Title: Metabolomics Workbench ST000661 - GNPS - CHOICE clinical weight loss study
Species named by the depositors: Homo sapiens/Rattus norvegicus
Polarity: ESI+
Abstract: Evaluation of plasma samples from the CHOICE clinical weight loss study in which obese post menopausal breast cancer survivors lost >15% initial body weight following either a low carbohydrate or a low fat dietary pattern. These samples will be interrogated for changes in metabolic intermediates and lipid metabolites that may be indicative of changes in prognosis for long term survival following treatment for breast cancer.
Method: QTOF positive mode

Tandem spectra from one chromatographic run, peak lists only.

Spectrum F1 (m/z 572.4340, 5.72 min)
strong (>30%): 429.375 572.431
medium (5-30%): 165.091 447.389 526.421
weak (<5%): 149.098 260.123 454.410 554.425

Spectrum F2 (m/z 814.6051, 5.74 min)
strong (>30%): 756.557 814.605
medium (5-30%): 184.072 625.516
weak (<5%): 629.540 629.566

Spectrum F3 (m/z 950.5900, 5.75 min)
strong (>30%): 184.073 756.551
medium (5-30%): 830.554 830.582 950.592
weak (<5%): 125.001

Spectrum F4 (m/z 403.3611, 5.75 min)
strong (>30%): 137.060 403.359
medium (5-30%): 109.067 193.126 207.145 319.265 333.281 385.344
weak (<5%): 69.079 81.075 147.120 165.088 175.115 189.122 249.190

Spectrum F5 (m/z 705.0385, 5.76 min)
strong (>30%): 184.075
medium (5-30%): 125.001 185.077
weak (<5%): 686.568

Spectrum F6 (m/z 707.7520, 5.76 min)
strong (>30%): 184.074 185.078 186.079
medium (5-30%): 125.002 187.081
weak (<5%): 689.575

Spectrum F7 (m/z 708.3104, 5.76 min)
strong (>30%): 184.075 185.075
medium (5-30%): 86.096 125.002 184.086 186.075 186.087 187.082

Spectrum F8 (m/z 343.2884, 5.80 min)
strong (>30%): 184.073 264.268
medium (5-30%): 86.099 124.999 256.265 343.289

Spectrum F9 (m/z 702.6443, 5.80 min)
strong (>30%): 184.074 576.507
weak (<5%): 575.508

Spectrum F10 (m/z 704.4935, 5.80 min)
strong (>30%): 184.074
medium (5-30%): 125.000 185.076 686.568
weak (<5%): 702.349

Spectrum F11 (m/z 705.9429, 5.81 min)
strong (>30%): 184.074 185.077
medium (5-30%): 125.000 186.078 687.572
weak (<5%): 703.343

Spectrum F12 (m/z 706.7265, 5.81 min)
strong (>30%): 184.074
medium (5-30%): 185.077 186.078
weak (<5%): 187.081

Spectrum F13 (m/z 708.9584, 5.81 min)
strong (>30%): 184.074
medium (5-30%): 125.000 185.076 186.078 706.303
weak (<5%): 706.590

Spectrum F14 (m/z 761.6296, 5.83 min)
strong (>30%): 184.073 703.576
medium (5-30%): 576.507
weak (<5%): 620.530

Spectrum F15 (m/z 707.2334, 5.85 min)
strong (>30%): 184.074
medium (5-30%): 185.077
weak (<5%): 125.000

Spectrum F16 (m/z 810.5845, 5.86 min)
strong (>30%): 625.519 810.586
medium (5-30%): 184.073
weak (<5%): 185.076 186.078 339.289 782.565

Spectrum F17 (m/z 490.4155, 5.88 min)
strong (>30%): 430.375
medium (5-30%): 131.088 132.090 149.097 165.092 166.095 169.089 177.092 178.094 191.144 234.156 318.287 384.369 429.371 448.409
weak (<5%): 138.100 233.151 402.386

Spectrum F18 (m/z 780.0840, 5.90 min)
strong (>30%): 184.073
medium (5-30%): 601.517 736.523 744.546 764.471
weak (<5%): 125.000

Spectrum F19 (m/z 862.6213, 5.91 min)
strong (>30%): 677.551 844.619
medium (5-30%): 184.073 264.273 293.209 520.513 804.546 862.615
weak (<5%): 502.506 602.519 675.411 804.578 827.602 827.652

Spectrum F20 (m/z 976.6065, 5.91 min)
strong (>30%): 782.570
medium (5-30%): 184.072 976.597

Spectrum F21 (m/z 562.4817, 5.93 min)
strong (>30%): 134.118 562.484
medium (5-30%): 165.093
weak (<5%): 98.095 116.112 122.021 262.253

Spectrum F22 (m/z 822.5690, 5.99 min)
strong (>30%): 623.506 764.528 822.581
medium (5-30%): 184.074 627.547 764.556
weak (<5%): 195.001 337.276 341.315 361.281 509.381 523.364 615.503 623.545 637.543 762.498 794.560 805.617

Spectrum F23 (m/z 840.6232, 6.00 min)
strong (>30%): 782.571
medium (5-30%): 184.073 654.552 655.558

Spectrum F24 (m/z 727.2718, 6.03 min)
strong (>30%): 585.488 586.494 601.515
medium (5-30%): 299.258 668.482

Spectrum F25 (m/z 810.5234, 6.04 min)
strong (>30%): 184.074 616.180 625.521 627.534 810.531
medium (5-30%): 185.076 186.079 207.998 262.050 339.292 557.168 603.527 792.596
weak (<5%): 86.062 341.307 807.966 808.001

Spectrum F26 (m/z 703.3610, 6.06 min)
strong (>30%): 184.074
medium (5-30%): 562.493
weak (<5%): 125.000 685.567

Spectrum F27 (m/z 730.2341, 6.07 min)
strong (>30%): 184.073
medium (5-30%): 705.585 727.580
weak (<5%): 125.000 185.075 727.331

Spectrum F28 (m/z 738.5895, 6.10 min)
strong (>30%): 597.490 738.585
medium (5-30%): 184.074 615.491
weak (<5%): 185.076 311.256 409.334 421.295 555.500 579.428 679.500

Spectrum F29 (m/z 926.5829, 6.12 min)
strong (>30%): 732.554
medium (5-30%): 184.073 783.582 926.586
weak (<5%): 730.269

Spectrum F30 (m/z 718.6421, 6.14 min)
strong (>30%): 184.075
medium (5-30%): 185.077
weak (<5%): 125.001 700.582

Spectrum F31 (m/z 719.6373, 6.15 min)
strong (>30%): 184.074 185.077
medium (5-30%): 186.079

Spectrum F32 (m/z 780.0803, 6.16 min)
strong (>30%): 184.074 758.562
medium (5-30%): 125.001 478.328 502.323 759.581
weak (<5%): 86.100 166.063 496.353 575.506 759.549 760.567 760.601

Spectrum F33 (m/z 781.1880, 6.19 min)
strong (>30%): 184.072 597.490 721.486
medium (5-30%): 146.985 759.571
weak (<5%): 478.337

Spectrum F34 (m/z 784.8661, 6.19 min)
strong (>30%): 184.074 185.076
medium (5-30%): 125.000 186.078 782.090

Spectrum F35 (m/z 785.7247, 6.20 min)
strong (>30%): 184.074 185.077
medium (5-30%): 186.078 783.092
weak (<5%): 124.999 187.081

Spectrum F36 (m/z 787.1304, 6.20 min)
strong (>30%): 184.073 185.076 186.077 785.584
medium (5-30%): 125.002 167.074 186.096 187.080 601.517
weak (<5%): 183.943

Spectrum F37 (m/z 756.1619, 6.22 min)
strong (>30%): 184.074
medium (5-30%): 185.076 478.332

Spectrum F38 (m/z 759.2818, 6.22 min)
strong (>30%): 184.075
medium (5-30%): 125.001

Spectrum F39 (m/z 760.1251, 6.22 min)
strong (>30%): 184.075
medium (5-30%): 125.001 185.078
weak (<5%): 757.166

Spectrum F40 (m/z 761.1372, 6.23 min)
strong (>30%): 184.075
medium (5-30%): 185.078 186.079
weak (<5%): 125.001 758.171 759.574

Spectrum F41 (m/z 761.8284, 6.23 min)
strong (>30%): 184.075 185.077 186.079
medium (5-30%): 759.165
weak (<5%): 125.001 187.081

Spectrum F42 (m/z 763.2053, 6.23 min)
strong (>30%): 184.073 185.078 186.079 577.525
medium (5-30%): 184.089 187.082 623.505 742.578
weak (<5%): 125.000

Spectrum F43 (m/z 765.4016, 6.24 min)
strong (>30%): 624.509
medium (5-30%): 623.506

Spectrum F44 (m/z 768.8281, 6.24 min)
strong (>30%): 184.074 599.505
medium (5-30%): 579.538 627.530
weak (<5%): 313.277 625.515 626.521 750.535 759.572 766.153

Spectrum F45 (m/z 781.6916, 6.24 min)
strong (>30%): 184.074 598.487 722.483
medium (5-30%): 146.984 576.505 597.487
weak (<5%): 575.503 621.490 721.485 779.065

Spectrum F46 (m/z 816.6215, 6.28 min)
strong (>30%): 184.074 631.557 758.569
medium (5-30%): 629.552 630.555 675.533 808.589
weak (<5%): 125.001

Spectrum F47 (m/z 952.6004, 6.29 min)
strong (>30%): 758.571
medium (5-30%): 184.074 952.597

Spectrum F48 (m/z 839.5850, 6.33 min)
strong (>30%): 654.556
medium (5-30%): 653.551

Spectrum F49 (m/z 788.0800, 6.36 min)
strong (>30%): 184.075 784.589
medium (5-30%): 125.001 185.077 186.078 522.358
weak (<5%): 187.083

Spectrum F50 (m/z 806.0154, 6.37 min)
strong (>30%): 184.074 747.569
medium (5-30%): 653.943 747.594 784.588
weak (<5%): 125.002 796.558

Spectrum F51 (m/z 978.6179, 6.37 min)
strong (>30%): 784.589
medium (5-30%): 184.073 978.617

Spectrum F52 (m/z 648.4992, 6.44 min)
strong (>30%): 285.241 337.277 613.492 648.506
medium (5-30%): 279.276 337.302 364.261 507.502 631.501
weak (<5%): 163.148 279.266

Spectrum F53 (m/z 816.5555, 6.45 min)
strong (>30%): 184.074 631.564 675.537
weak (<5%): 389.305 629.551 797.589

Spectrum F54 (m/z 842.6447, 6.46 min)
strong (>30%): 657.574
medium (5-30%): 655.568 656.572 784.589
weak (<5%): 184.074 701.551

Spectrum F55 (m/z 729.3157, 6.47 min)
strong (>30%): 603.541
medium (5-30%): 184.074
weak (<5%): 119.090

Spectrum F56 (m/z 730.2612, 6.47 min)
strong (>30%): 184.073 603.536 604.552

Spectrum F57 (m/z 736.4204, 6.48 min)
strong (>30%): 184.074 185.077
medium (5-30%): 186.078
weak (<5%): 125.001 734.243 734.570

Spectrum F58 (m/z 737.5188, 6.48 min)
strong (>30%): 184.074 185.077 186.078
weak (<5%): 125.001 187.081 735.238

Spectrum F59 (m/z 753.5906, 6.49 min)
strong (>30%): 753.581
medium (5-30%): 184.075 478.327 570.523 694.515
weak (<5%): 184.093 185.078 186.077 187.077 341.315 419.261 568.745 612.500 625.412 625.431 627.537 694.551 751.164

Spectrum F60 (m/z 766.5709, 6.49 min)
strong (>30%): 184.074 625.521 766.571
medium (5-30%): 339.291
weak (<5%): 526.331 764.140
